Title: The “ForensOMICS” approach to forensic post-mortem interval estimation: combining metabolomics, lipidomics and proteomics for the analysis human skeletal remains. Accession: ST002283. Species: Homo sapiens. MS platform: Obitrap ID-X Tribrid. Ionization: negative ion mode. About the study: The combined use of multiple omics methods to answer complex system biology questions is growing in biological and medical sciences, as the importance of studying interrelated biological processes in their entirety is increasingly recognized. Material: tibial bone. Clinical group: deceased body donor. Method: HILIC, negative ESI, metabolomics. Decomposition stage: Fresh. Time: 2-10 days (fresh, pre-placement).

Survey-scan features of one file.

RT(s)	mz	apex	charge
520	896.689	3.6e4	-
520	572.342	3.3e4	-
520	631.345	3.3e4	-
520	652.542	1.3e5	-
520	750.532	4.4e4	-
520	1036.728	4.1e4	-
520	994.702	3.6e4	-
521	1047.730	1.2e5	-
521	803.637	1.1e5	1
521	1021.718	1.0e5	-
521	917.668	8.9e4	-
521	643.374	8.7e4	-
521	737.592	7.4e4	1
521	1032.738	7.2e4	-
521	908.645	4.3e4	-
521	709.361	3.8e4	-
521	793.579	3.2e4	-
521	650.367	3.9e4	-
521	601.376	3.2e4	-
521	1142.730	3.2e4	-
522	1059.728	1.5e5	-
522	953.614	7.8e4	-
522	356.279	7.4e4	-
522	895.684	6.2e4	-
522	1037.725	6.0e4	1
522	947.599	5.6e4	-
522	1019.718	5.5e4	1
522	798.424	3.9e4	-
522	359.261	3.9e4	-
522	834.654	3.0e4	-
522	370.885	3.0e4	-
523	679.561	1.1e5	1
523	632.487	9.9e4	1
523	869.671	9.7e4	1
523	1061.739	6.5e4	-
523	767.577	5.9e4	1
523	1050.749	5.0e4	-
523	840.470	3.9e4	-
523	469.127	3.0e4	-
523	1076.766	3.0e4	-
523	1021.601	3.0e4	-
523	678.557	1.5e5	-
523	1004.706	8.0e4	-
523	764.611	7.3e4	-
523	978.688	6.6e4	-
523	705.576	6.3e4	1
523	903.653	5.4e4	1
524	1055.694	4.0e4	-
524	1101.696	3.7e4	-
524	798.591	3.6e4	-
525	977.686	7.0e4	-
525	894.668	5.3e4	-
525	1079.697	4.4e4	-
525	959.752	1.2e5	-
525	953.683	6.9e4	-
525	572.850	5.5e4	-
525	811.591	5.2e4	-
525	734.585	3.5e4	-
525	1089.725	3.5e4	-
525	694.597	3.5e4	-
525	375.256	2.9e4	-
525	625.448	2.9e4	-
526	813.600	4.4e4	-
526	926.700	3.1e4	-
526	905.665	3.1e4	-
526	638.831	3.0e4	-
526	792.609	9.8e4	1
526	1057.711	7.4e4	-
526	510.879	5.1e4	-
526	690.390	3.2e4	-
526	535.384	3.1e4	-
527	1111.720	5.3e4	1
527	1075.762	4.5e4	-
527	861.643	3.6e4	-
527	396.889	3.5e4	-
528	797.591	6.8e4	-
528	582.878	1.3e5	-
528	520.908	1.0e5	-
528	780.564	5.8e4	-
528	1034.755	5.5e4	-
528	1058.715	5.2e4	-
528	920.596	4.1e4	-
528	668.581	3.6e4	-
528	424.909	3.5e4	-
528	954.689	3.1e4	-
529	624.555	1.5e5	1
529	695.581	8.6e4	1
529	368.888	8.1e4	-
529	979.749	6.7e4	-
529	927.701	4.1e4	-
529	765.619	3.4e4	-
529	1105.711	3.3e4	-
529	570.844	3.1e4	-
529	1001.687	3.0e4	-
529	634.821	3.0e4	-
529	698.584	1.1e5	-
529	588.895	6.5e4	-
529	725.604	5.9e4	1
529	959.673	5.6e4	-
529	874.610	5.4e4	-
529	614.526	5.0e4	-
529	935.753	4.0e4	1
529	640.837	3.8e4	-
529	739.535	3.3e4	-
529	498.846	3.1e4	-
529	833.451	3.0e4	-
530	1041.714	6.3e4	-
530	374.905	5.6e4	-
530	578.866	3.7e4	-
530	797.398	3.4e4	-
530	430.926	3.2e4	-
530	566.833	3.1e4	-
531	629.545	1.3e5	1
531	791.638	1.2e5	1
531	650.866	7.5e4	-
531	726.532	6.0e4	1
531	919.597	4.8e4	-
531	776.600	3.9e4	-
531	421.279	3.3e4	-
531	700.411	3.0e4	-
531	872.680	1.1e5	1
531	699.587	8.8e4	1
531	873.607	8.3e4	-
531	953.722	6.6e4	1
531	720.408	5.1e4	1
531	680.543	4.9e4	-
531	684.338	4.0e4	-
531	750.583	3.1e4	-
531	733.550	3.0e4	-
531	864.656	3.0e4	-
532	1014.728	1.5e5	-
532	919.704	1.3e5	-
532	1033.751	1.1e5	-
532	1152.695	9.1e4	1
532	751.606	8.3e4	1
532	672.568	8.2e4	1
532	1049.744	7.4e4	-
532	754.548	7.1e4	-
532	712.836	5.5e4	-
532	723.532	4.4e4	-
532	1057.755	4.3e4	-
532	862.648	3.0e4	-
532	712.607	3.0e4	-
532	430.858	2.9e4	-
533	599.527	1.3e5	1
533	626.545	9.8e4	1
533	1035.769	3.8e4	-
533	1008.691	3.8e4	-
533	1007.690	3.3e4	-
533	369.239	1.3e5	1
533	846.667	8.4e4	1
534	442.892	6.8e4	-
534	780.823	3.3e4	-
534	466.301	2.9e4	-
534	1022.722	7.6e4	-
535	753.545	1.5e5	-
535	452.921	1.5e5	-
535	576.861	1.1e5	-
535	372.900	1.1e5	-
535	876.662	7.4e4	-
535	504.863	6.8e4	-
535	755.544	6.6e4	1
535	814.639	5.8e4	-
535	762.455	5.5e4	1
535	718.853	5.0e4	-
535	980.747	4.8e4	-
535	877.551	4.6e4	1
535	751.408	4.5e4	1
535	813.600	3.4e4	-
535	1045.709	3.3e4	-
535	683.504	3.0e4	-
535	1038.729	2.9e4	-
536	508.874	1.2e5	-
536	1019.772	9.1e4	1
536	644.849	7.1e4	-
536	436.875	6.2e4	-
536	1126.682	5.7e4	1
536	664.586	5.3e4	-
536	656.883	3.7e4	-
536	911.676	3.6e4	1
536	656.581	3.5e4	-
536	868.638	3.1e4	-
536	406.305	3.0e4	-
536	638.570	3.0e4	-
536	951.696	4.6e4	1
536	819.658	4.2e4	-
536	1036.772	3.0e4	-
537	614.526	1.1e5	1
537	641.545	5.6e4	-
538	694.596	4.3e4	-
538	972.659	8.6e4	1
538	1191.590	6.6e4	1
538	937.733	6.4e4	1
538	1051.603	5.1e4	-
538	767.576	3.8e4	-
538	1010.633	3.7e4	-
538	695.600	3.6e4	-
538	1045.585	3.4e4	-
539	875.660	1.5e5	-
539	874.662	1.5e5	-
